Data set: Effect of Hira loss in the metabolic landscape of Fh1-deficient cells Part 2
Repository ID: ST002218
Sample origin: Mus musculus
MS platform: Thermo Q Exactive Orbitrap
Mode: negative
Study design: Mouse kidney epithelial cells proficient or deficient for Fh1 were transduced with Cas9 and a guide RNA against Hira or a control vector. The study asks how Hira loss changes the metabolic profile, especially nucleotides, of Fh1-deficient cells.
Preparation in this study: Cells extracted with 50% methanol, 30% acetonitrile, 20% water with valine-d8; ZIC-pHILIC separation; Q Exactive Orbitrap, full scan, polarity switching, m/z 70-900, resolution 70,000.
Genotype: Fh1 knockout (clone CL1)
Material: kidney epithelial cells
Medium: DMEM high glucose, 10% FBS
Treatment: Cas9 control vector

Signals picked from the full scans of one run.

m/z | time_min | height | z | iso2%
219.164 | 13.32 | 1.2e5 | - | -
211.134 | 13.32 | 1.1e5 | - | -
192.034 | 13.32 | 1.0e5 | - | -
105.019 | 13.34 | 1.4e5 | - | -
829.082 | 13.34 | 8.7e4 | - | -
138.971 | 13.36 | 1.2e6 | - | -
709.123 | 13.36 | 4.8e5 | 1 | 16
633.128 | 13.36 | 1.3e5 | - | -
731.104 | 13.36 | 1.3e5 | - | -
807.099 | 13.36 | 1.1e5 | - | -
306.067 | 13.36 | 9.8e4 | - | -
371.538 | 13.38 | 1.1e6 | 2 | -
744.085 | 13.38 | 1.1e6 | 1 | 7
293.534 | 13.38 | 9.9e4 | - | -
88.988 | 13.41 | 9.9e5 | - | -
588.075 | 13.41 | 9.9e5 | 1 | 6
275.088 | 13.41 | 2.4e5 | - | -
842.062 | 13.41 | 9.2e4 | - | -
186.965 | 13.43 | 1.4e5 | - | -
117.019 | 13.45 | 8.9e5 | - | -
73.029 | 13.45 | 8.4e5 | - | -
554.123 | 13.45 | 1.7e5 | - | -
353.005 | 13.45 | 1.6e5 | - | -
352.968 | 13.47 | 4.7e5 | - | -
264.952 | 13.47 | 2.8e5 | - | -
336.887 | 13.47 | 9.8e4 | - | -
78.959 | 13.49 | 1.2e6 | - | -
334.958 | 13.49 | 8.8e5 | 1 | -
359.050 | 13.49 | 9.5e4 | - | -
266.900 | 13.51 | 6.6e5 | - | -
267.900 | 13.51 | 8.8e4 | - | -
136.040 | 13.51 | 8.5e4 | - | -
176.926 | 13.53 | 9.7e5 | - | -
359.040 | 13.53 | 1.7e5 | - | -
229.047 | 13.53 | 1.2e5 | - | -
216.909 | 13.55 | 9.7e5 | - | -
129.019 | 13.55 | 7.1e5 | - | -
247.057 | 13.55 | 5.5e5 | 1 | -
97.960 | 13.55 | 2.5e5 | - | -
345.025 | 13.55 | 1.5e5 | - | -
214.071 | 13.55 | 1.2e5 | - | -
194.082 | 13.55 | 8.6e4 | - | -
115.040 | 13.57 | 5.5e5 | - | -
216.919 | 13.57 | 4.5e5 | - | -
176.917 | 13.57 | 2.6e5 | - | -
308.048 | 13.57 | 2.6e5 | - | -
195.927 | 13.57 | 2.5e5 | - | -
174.937 | 13.57 | 2.5e5 | - | -
404.043 | 13.57 | 1.9e5 | - | -
118.942 | 13.57 | 1.5e5 | - | -
314.886 | 13.57 | 1.5e5 | - | -
465.982 | 13.57 | 1.2e5 | - | -
218.905 | 13.57 | 1.1e5 | - | -
336.869 | 13.57 | 8.5e4 | - | -
314.896 | 13.59 | 3.8e5 | - | -
254.904 | 13.59 | 2.2e5 | - | -
412.871 | 13.59 | 1.0e5 | - | -
434.854 | 13.59 | 1.0e5 | - | -
131.071 | 13.59 | 8.5e4 | - | -
196.885 | 13.62 | 3.3e5 | - | -
294.862 | 13.62 | 1.2e5 | - | -
85.030 | 13.64 | 5.3e5 | - | -
292.914 | 13.64 | 2.0e5 | - | -
98.025 | 13.68 | 7.9e5 | - | -
293.045 | 13.70 | 7.5e5 | 1 | -
251.962 | 13.72 | 2.4e5 | 2 | -
244.997 | 13.72 | 1.1e5 | - | -
117.019 | 13.74 | 9.0e5 | - | -
94.981 | 13.74 | 8.4e5 | - | -
154.966 | 13.74 | 8.3e5 | - | -
580.939 | 13.74 | 5.5e5 | 1 | -
504.929 | 13.74 | 5.1e5 | 1 | 17
101.024 | 13.74 | 4.3e5 | - | -
402.995 | 13.74 | 4.2e5 | 1 | -
282.962 | 13.74 | 1.8e5 | - | -
700.895 | 13.74 | 1.6e5 | - | -
602.923 | 13.76 | 5.1e5 | 1 | -
290.968 | 13.76 | 2.5e5 | - | -
284.911 | 13.76 | 2.0e5 | - | -
504.945 | 13.76 | 1.7e5 | - | -
859.290 | 13.76 | 1.6e5 | - | -
390.901 | 13.76 | 1.2e5 | - | -
354.062 | 13.76 | 1.1e5 | - | -
372.985 | 13.76 | 1.1e5 | - | -
539.995 | 13.76 | 1.0e5 | - | -
388.935 | 13.76 | 9.9e4 | - | -
158.926 | 13.76 | 9.5e4 | - | -
388.946 | 13.76 | 8.6e4 | - | -
205.160 | 13.78 | 1.2e5 | - | -
121.030 | 13.81 | 1.0e6 | - | -
722.877 | 13.81 | 9.1e4 | - | -
604.070 | 13.83 | 5.0e5 | 1 | 7
73.030 | 13.85 | 8.0e5 | 1 | -
98.025 | 13.85 | 7.1e5 | - | -
532.843 | 13.85 | 8.5e4 | - | -
292.924 | 13.87 | 7.6e5 | - | -
275.018 | 13.87 | 2.1e5 | - | -
504.012 | 13.87 | 9.0e4 | - | -
184.976 | 13.89 | 8.7e4 | - | -
78.959 | 13.91 | 6.9e5 | - | -
